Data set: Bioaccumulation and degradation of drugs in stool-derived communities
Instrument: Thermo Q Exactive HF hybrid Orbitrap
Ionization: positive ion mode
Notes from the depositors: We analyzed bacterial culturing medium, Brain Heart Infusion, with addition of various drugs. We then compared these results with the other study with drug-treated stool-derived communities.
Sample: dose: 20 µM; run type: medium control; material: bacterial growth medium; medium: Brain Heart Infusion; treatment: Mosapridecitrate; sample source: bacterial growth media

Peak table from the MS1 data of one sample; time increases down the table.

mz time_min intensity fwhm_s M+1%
336.1668 0.66 8.8e5 3 -
339.1375 0.68 3.1e6 3 -
259.1654 0.68 1.8e6 10 -
147.0075 0.68 1.7e6 6 -
186.0761 0.68 1.6e6 4 -
225.1235 0.68 1.6e6 3 -
200.1112 0.68 1.2e6 4 -
126.0915 0.68 1.1e6 3 -
180.9417 0.68 1.0e6 2 -
135.0554 0.68 9.3e5 3 -
324.8764 0.68 7.7e5 3 -
138.0915 0.68 3.5e6 8 -
108.0447 0.68 1.6e6 4 -
370.2338 0.68 1.5e6 8 -
421.2445 0.68 1.3e6 4 -
104.0710 0.68 1.2e6 5 -
171.1493 0.68 1.2e6 84 -
361.0483 0.68 1.2e6 2 -
60.0449 0.68 1.1e6 2 -
283.1057 0.68 1.1e6 1 -
164.0932 0.68 1.1e6 2 -
250.1549 0.68 1.1e6 4 -
183.1322 0.68 9.3e5 3 -
384.3476 0.68 6.4e5 7 -
149.0711 0.69 3.6e6 4 -
220.9762 0.69 1.8e6 6 -
204.0868 0.69 9.1e5 4 -
217.9774 0.70 2.2e6 8 -
241.0818 0.70 1.4e6 2 -
188.0919 0.70 1.3e6 5 -
301.1184 0.70 1.0e6 6 -
233.0958 0.70 1.0e6 4 -
358.2340 0.70 6.9e5 3 -
241.1548 0.70 6.4e5 5 -
384.2496 0.70 6.1e5 4 -
221.9681 0.70 1.3e6 8 -
176.9508 0.70 6.3e5 5 -
260.9762 0.70 5.9e5 4 -
202.1076 0.70 5.9e5 3 -
207.1857 0.71 2.4e6 6 -
218.9758 0.71 1.0e6 4 -
547.2801 0.71 6.7e5 4 -
177.1024 0.71 6.2e5 5 -
149.0234 0.71 5.5e5 9 -
122.0602 0.71 5.0e5 2 -
128.5139 0.71 2.5e6 6 -
194.1541 0.71 1.7e6 95 -
208.0970 0.71 1.1e6 5 -
278.0146 0.71 6.8e5 2 -
251.1855 0.71 3.5e5 5 -
173.1286 0.72 4.4e6 7 10
227.1392 0.72 4.3e6 7 -
128.0708 0.72 2.9e6 6 -
168.0632 0.72 2.6e6 3 -
229.1547 0.72 1.9e6 7 -
241.1700 0.72 1.5e6 5 -
263.9990 0.72 1.3e6 2 -
199.9754 0.72 1.2e6 3 -
236.0951 0.72 8.4e5 5 -
70.0657 0.72 7.1e5 8 -
368.9028 0.72 5.9e5 2 -
333.0567 0.72 4.2e5 2 -
241.0272 0.72 4.1e5 2 -
680.4801 0.72 4.1e5 2 -
122.0967 0.73 3.8e6 4 10
117.0060 0.73 2.5e6 5 -
331.9153 0.73 1.1e6 2 -
296.1355 0.73 8.3e5 5 -
282.1450 0.73 5.4e5 3 -
201.9758 0.73 5.0e5 2 -
296.0330 0.73 4.9e5 2 -
219.1858 0.73 4.5e5 4 -
441.9998 0.73 4.0e5 3 -
103.9561 0.73 3.3e5 11 -
301.0483 0.73 7.2e5 5 -
237.1234 0.73 6.0e5 6 -
143.9592 0.73 4.8e5 17 -
169.9774 0.73 4.4e5 10 -
148.0605 0.73 4.2e5 9 -
209.9439 0.73 3.9e5 3 -
112.0182 0.73 3.9e5 10 -
287.1602 0.73 3.6e5 8 -
299.1605 0.73 3.4e5 5 -
79.0181 0.74 2.5e6 2 -
201.1235 0.74 1.8e6 4 -
213.1024 0.74 1.2e6 4 -
309.1558 0.74 1.1e6 6 -
132.0657 0.74 8.9e5 2 -
296.0695 0.74 6.3e5 3 -
227.0115 0.74 5.9e5 2 -
301.1760 0.74 4.3e5 5 -
331.1381 0.74 3.3e5 2 -
156.0656 0.75 4.1e6 2 9
174.0762 0.75 2.3e6 2 -
186.9811 0.75 1.6e6 17 -
511.2556 0.75 1.5e6 4 -
342.0749 0.75 9.3e5 3 -
198.1127 0.75 9.2e5 8 -
223.9885 0.75 7.2e5 10 -
196.0581 0.75 6.5e5 2 -
147.0918 0.75 6.0e5 6 -
141.9835 0.75 5.3e5 15 -
176.1184 0.75 4.2e5 3 -
387.2033 0.75 4.0e5 2 -
139.9880 0.76 1.4e6 17 -
212.0918 0.76 7.2e5 8 -
288.1345 0.76 7.0e5 5 -
439.1326 0.76 6.1e5 2 -
424.1614 0.76 5.0e5 5 -
140.9959 0.76 4.9e5 17 -
266.1501 0.76 3.6e5 7 -
79.0090 0.76 3.3e6 2 -
159.1130 0.76 1.5e6 6 -
111.0205 0.76 8.2e5 16 -
345.0794 0.76 5.0e5 3 -
184.9857 0.77 3.5e6 17 7
109.0226 0.77 4.8e5 14 -
305.8996 0.77 4.6e5 9 -
111.0556 0.77 4.0e5 7 -
227.1544 0.78 4.8e6 6 15
138.9954 0.78 3.0e6 15 -
158.0813 0.78 2.3e6 5 8
113.9640 0.78 2.3e6 21 -
291.1552 0.78 1.7e6 4 -
317.0304 0.78 1.2e6 4 -
287.8889 0.78 1.0e6 7 -
247.1079 0.78 9.5e5 4 -
358.0569 0.78 8.6e5 4 -
252.1232 0.78 8.1e5 4 -
291.1344 0.78 7.2e5 9 -
184.0969 0.78 6.8e5 5 -
235.1079 0.78 6.6e5 8 -
130.1592 0.78 6.4e5 8 -
283.1655 0.78 5.5e5 6 -
163.0867 0.78 5.5e5 6 -
359.2656 0.78 5.4e5 4 -
284.1971 0.78 5.2e5 7 -
270.1814 0.78 3.5e5 9 -
176.0919 0.78 2.6e6 2 -
159.9693 0.78 2.0e6 15 -
328.9155 0.78 1.6e6 11 -
97.9691 0.78 1.3e6 14 -
200.9958 0.78 1.2e6 13 -
180.1020 0.78 9.5e5 5 -
261.1448 0.78 8.4e5 6 -
280.1812 0.78 5.6e5 6 -
269.1135 0.78 5.2e5 4 -
423.1678 0.78 4.5e5 6 -
227.9955 0.78 4.4e5 2 -
376.0594 0.78 4.2e5 3 -
473.1173 0.78 4.0e5 4 -
171.1129 0.78 3.9e5 5 -
455.2867 0.78 3.6e5 18 -
287.1968 0.78 3.4e5 6 -
60.0450 0.79 2.9e6 8 -
95.0608 0.79 5.7e5 10 -
335.0325 0.79 5.5e5 8 -
439.9840 0.79 3.8e5 5 -
236.0530 0.79 3.7e5 5 -
257.1498 0.80 1.8e6 6 20
255.1341 0.80 8.8e5 7 -
238.1075 0.80 8.4e5 5 -
246.1339 0.80 5.8e5 5 -
226.0122 0.80 4.4e5 14 -
319.1402 0.80 4.3e5 3 -
123.0968 0.80 4.2e5 4 -
478.1433 0.80 4.1e5 3 -
185.0970 0.80 3.8e6 5 12
130.0865 0.80 2.0e6 6 -
180.9899 0.80 1.8e6 15 -
197.0923 0.80 1.8e6 3 -
168.1133 0.80 1.6e6 4 -
79.0342 0.80 1.6e6 3 -
321.0696 0.80 1.4e6 4 13
441.2710 0.80 1.2e6 5 22
423.1034 0.80 1.0e6 4 -
280.0433 0.80 1.0e6 4 -
336.1897 0.80 9.3e5 5 -
234.1337 0.80 8.8e5 3 -
210.1125 0.80 8.8e5 5 -
224.0118 0.80 8.1e5 15 -
425.9723 0.80 7.4e5 7 -
327.1553 0.80 5.5e5 6 -
396.2132 0.80 5.3e5 5 -
123.0477 0.80 3.3e5 4 -
110.0652 0.81 1.7e6 4 10
245.1497 0.81 1.6e6 7 -
271.1654 0.81 1.6e6 7 15
437.1169 0.81 1.4e6 4 29
493.2660 0.81 9.9e5 5 25
211.1265 0.81 9.9e5 6 -
89.5072 0.81 7.0e5 12 -
194.1038 0.81 6.0e5 5 -
268.1293 0.81 4.4e5 4 -
252.1345 0.81 4.3e5 7 -
307.9789 0.81 3.8e5 7 -
303.1551 0.81 3.6e5 7 -
129.0660 0.82 8.3e5 5 -
279.1337 0.82 5.6e5 10 -
267.1327 0.82 5.0e5 4 -
